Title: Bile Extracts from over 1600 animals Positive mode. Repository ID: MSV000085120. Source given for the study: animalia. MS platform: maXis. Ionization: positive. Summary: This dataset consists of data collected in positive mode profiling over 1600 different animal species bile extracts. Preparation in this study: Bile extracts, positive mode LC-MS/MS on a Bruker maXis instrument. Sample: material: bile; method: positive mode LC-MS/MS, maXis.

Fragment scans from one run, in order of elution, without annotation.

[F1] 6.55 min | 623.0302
#MZ	I
165.087	70
269.935	41
287.944	42
289.943	103
290.929	65
291.939	42
301.140	191
327.077	158
329.959	63
331.947	87
351.957	81
353.955	60
371.968	41
373.959	58
393.967	237
411.981	44
413.973	122
415.972	121
455.988	187
457.975	58
475.991	210
477.991	349
478.984	41
540.008	999
541.012	112
558.016	278
559.020	49
623.031	833

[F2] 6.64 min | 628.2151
#MZ	I
301.140	999
302.141	170
349.049	112
350.067	42
626.357	46

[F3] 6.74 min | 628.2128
#MZ	I
165.091	43
301.074	59
301.140	999
302.140	181
349.057	184
349.235	86
350.059	41
453.330	439
454.325	95

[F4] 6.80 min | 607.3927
#MZ	I
109.103	61
113.010	53
149.097	72
149.122	55
163.156	61
165.070	58
165.092	203
173.105	57
193.064	63
200.953	56
283.157	63
301.140	999
302.136	76
309.205	73
325.199	53
327.163	85
327.226	136
328.191	71
329.196	133
329.239	411
330.164	65
330.203	59
330.250	79
331.227	124
347.234	58
537.241	58

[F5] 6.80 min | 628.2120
#MZ	I
301.066	54
301.139	999
302.143	139
349.062	147
349.227	65
451.359	47

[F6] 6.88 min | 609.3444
#MZ	I
105.074	49
133.098	49
165.091	92
184.065	73
184.155	56
200.959	63
269.156	49
271.131	50
301.089	76
301.139	999
302.137	228
317.091	75
327.093	69
329.169	63
329.195	101
329.250	298
330.231	60
331.221	76
333.241	71
355.041	50
357.139	64
437.086	52
485.772	53
543.258	52
607.282	63
607.330	59

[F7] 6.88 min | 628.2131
#MZ	I
301.084	86
301.138	999
302.138	171
349.049	80
349.065	90
351.245	257
352.257	90
451.358	74

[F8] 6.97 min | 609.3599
#MZ	I
152.036	78
165.088	111
172.963	86
184.071	226
198.969	75
199.146	74
270.959	74
274.961	87
283.265	144
301.139	999
302.136	322
311.093	107
329.134	80
329.179	241
329.235	194
330.183	80
330.214	83
331.189	99
331.225	290
333.196	103
339.287	95
355.919	81
442.021	78

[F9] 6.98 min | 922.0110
#MZ	I
281.272	41
301.138	965
302.143	112
666.467	45
681.270	40
789.987	64
922.018	999

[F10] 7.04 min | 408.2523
#MZ	I
107.001	23
115.058	28
124.950	24
124.999	26
135.093	24
142.028	49
147.119	25
149.025	28
157.062	26
184.071	74
190.964	25
330.994	35
366.143	56
366.200	472
367.150	29
367.210	68
368.208	48
408.252	999

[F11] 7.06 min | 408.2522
#MZ	I
96.086	40
104.980	36
124.933	36
142.029	51
145.100	54
219.163	36
238.913	39
253.203	37
256.940	50
263.112	41
264.273	44
354.802	36
366.132	68
366.208	625
367.204	265
368.189	40
406.336	38
408.250	999

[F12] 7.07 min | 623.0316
#MZ	I
245.939	54
287.945	48
289.943	71
290.926	53
291.936	44
301.141	69
329.955	62
331.952	114
332.945	45
349.954	43
351.961	139
353.949	55
373.964	41
391.971	51
393.971	290
413.973	148
415.971	137
416.950	44
455.987	225
457.982	85
475.990	266
477.990	450
478.983	46
540.007	999
541.014	127
558.016	338
559.013	45
623.031	910

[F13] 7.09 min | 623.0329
#MZ	I
125.991	51
287.948	40
289.943	52
290.930	52
301.135	56
331.949	128
351.957	100
353.953	52
393.970	194
413.972	110
415.974	134
455.987	216
457.985	67
475.991	187
477.991	383
479.000	62
540.007	999
541.016	115
558.016	336
623.031	895

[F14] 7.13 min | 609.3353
#MZ	I
184.075	57
185.047	30
199.023	33
200.949	79
203.120	33
278.152	36
281.175	49
301.146	161
325.010	33
329.233	28
331.229	57
399.860	29
406.914	28
411.277	28
446.256	28
557.346	36
561.284	31
607.344	40
609.336	999

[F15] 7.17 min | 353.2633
#MZ	I
124.991	86
133.066	69
143.011	51
149.015	59
183.064	53
184.073	999
185.077	47
202.091	45
212.123	67
264.268	483
265.273	108
340.981	45
353.264	208

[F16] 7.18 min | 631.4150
#MZ	I
173.076	44
184.071	68
217.030	43
301.143	999
302.143	287
302.268	43
305.207	70
344.195	66
350.066	47
353.248	50
353.268	65
355.177	78
355.218	169
356.215	54

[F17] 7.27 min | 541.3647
#MZ	I
95.082	98
109.099	174
112.073	56
132.049	62
142.081	91
147.116	104
149.050	57
149.075	103
149.137	62
150.082	61
175.139	87
184.095	116
189.154	82
190.172	67
201.152	81
213.145	79
235.232	76
237.203	57
243.108	61
245.232	126
261.123	254
263.231	369
264.238	116
265.230	57
297.269	66
301.143	77
334.165	62
334.216	111
334.272	999
335.277	327
336.274	59
411.301	108
506.325	93
523.337	211
524.314	75
524.353	116

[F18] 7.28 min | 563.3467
#MZ	I
147.979	60
148.005	291
158.966	34
221.197	39
226.948	34
301.105	52
301.129	38
314.153	37
330.790	33
424.828	35
433.282	136
434.277	33
461.260	45
528.220	45
528.316	107
529.322	40
545.334	41
546.285	35
546.337	103
563.352	999

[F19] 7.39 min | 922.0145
#MZ	I
175.038	58
226.920	60
226.957	55
301.138	999
302.146	203
303.150	46
471.284	43
471.352	185
472.322	60
644.008	73
725.557	59
726.402	43
922.013	833

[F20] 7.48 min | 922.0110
#MZ	I
135.004	42
215.142	40
226.947	61
301.142	948
302.142	234
302.242	45
303.145	83
620.860	46
644.007	65
726.577	47
727.570	40
922.011	999

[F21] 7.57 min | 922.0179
#MZ	I
151.047	55
186.085	53
249.938	43
301.142	643
302.141	51
303.142	49
416.817	50
522.824	53
542.498	50
546.958	42
553.243	47
725.561	53
790.006	78
922.016	999

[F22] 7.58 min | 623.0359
#MZ	I
204.973	43
245.944	48
267.948	54
287.945	49
289.937	65
290.927	61
292.922	45
309.951	46
311.942	42
331.955	147
351.957	103
352.941	46
373.968	52
393.968	216
413.976	193
415.971	190
416.959	49
455.986	205
457.990	62
475.931	48
475.996	228
477.990	403
540.007	999
541.002	139
558.018	330
623.035	913

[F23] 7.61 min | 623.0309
#MZ	I
204.975	55
269.937	54
287.951	69
289.945	136
291.942	59
292.922	42
301.144	58
309.948	48
331.948	155
351.959	48
353.951	83
373.970	46
391.974	44
393.967	227
395.970	52
413.977	159
415.966	214
455.986	168
457.980	115
475.994	275
477.981	381
478.985	55
540.006	999
541.008	159
557.930	47
558.019	428
559.019	52
623.034	931

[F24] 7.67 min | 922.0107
#MZ	I
135.002	91
157.049	62
197.081	52
270.985	47
301.057	84
301.141	667
302.145	184
368.091	45
439.090	50
482.278	45
500.999	58
523.315	49
539.167	46
565.945	70
584.411	45
644.010	80
725.548	53
730.211	52
752.201	49
791.052	51
840.663	47
840.744	64
922.018	999

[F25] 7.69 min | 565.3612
#MZ	I
148.002	114
158.965	43
184.052	28
226.955	64
242.977	28
253.930	30
349.043	28
374.164	32
435.303	138
436.150	31
491.294	36
528.290	59
528.318	62
529.247	28
529.309	63
530.288	35
547.352	93
565.360	999

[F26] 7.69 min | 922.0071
#MZ	I
109.105	57
135.006	57
146.984	67
162.118	50
171.115	48
173.986	50
184.068	52
204.054	57
216.914	48
301.084	78
301.141	816
302.146	122
465.948	52
506.292	50
544.497	52
570.203	51
643.998	59
922.017	999

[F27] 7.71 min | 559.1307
#MZ	I
223.059	9
224.059	12
225.056	16
226.042	8
227.037	14
281.045	6
285.012	14
286.008	7
287.010	7
288.001	8
299.019	6
299.048	17
300.048	14
301.061	27
302.057	8
303.059	7
356.074	5
357.061	23
358.065	13
373.083	7
557.352	7
559.127	999

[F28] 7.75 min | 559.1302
#MZ	I
126.005	51
147.096	32
147.155	40
151.036	31
179.111	32
226.939	62
234.902	34
245.028	34
277.146	31
301.070	41
301.141	39
342.154	32
559.131	999

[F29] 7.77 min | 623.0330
#MZ	I
125.991	41
199.026	52
204.971	48
217.031	77
287.942	46
289.937	93
290.004	43
291.935	51
329.959	77
331.949	134
333.942	42
351.951	88
353.959	72
373.969	68
393.968	285
395.963	41
413.973	126
415.957	87
415.976	101
449.376	70
455.985	235
457.985	55
475.989	288
477.987	418
493.994	43
540.005	999
541.008	124
558.018	407
559.010	45
623.034	683

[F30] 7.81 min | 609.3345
#MZ	I
109.104	66
184.076	62
200.927	67
200.951	271
245.141	45
256.796	47
283.267	190
284.270	56
301.140	164
311.294	45
607.334	49
609.340	999
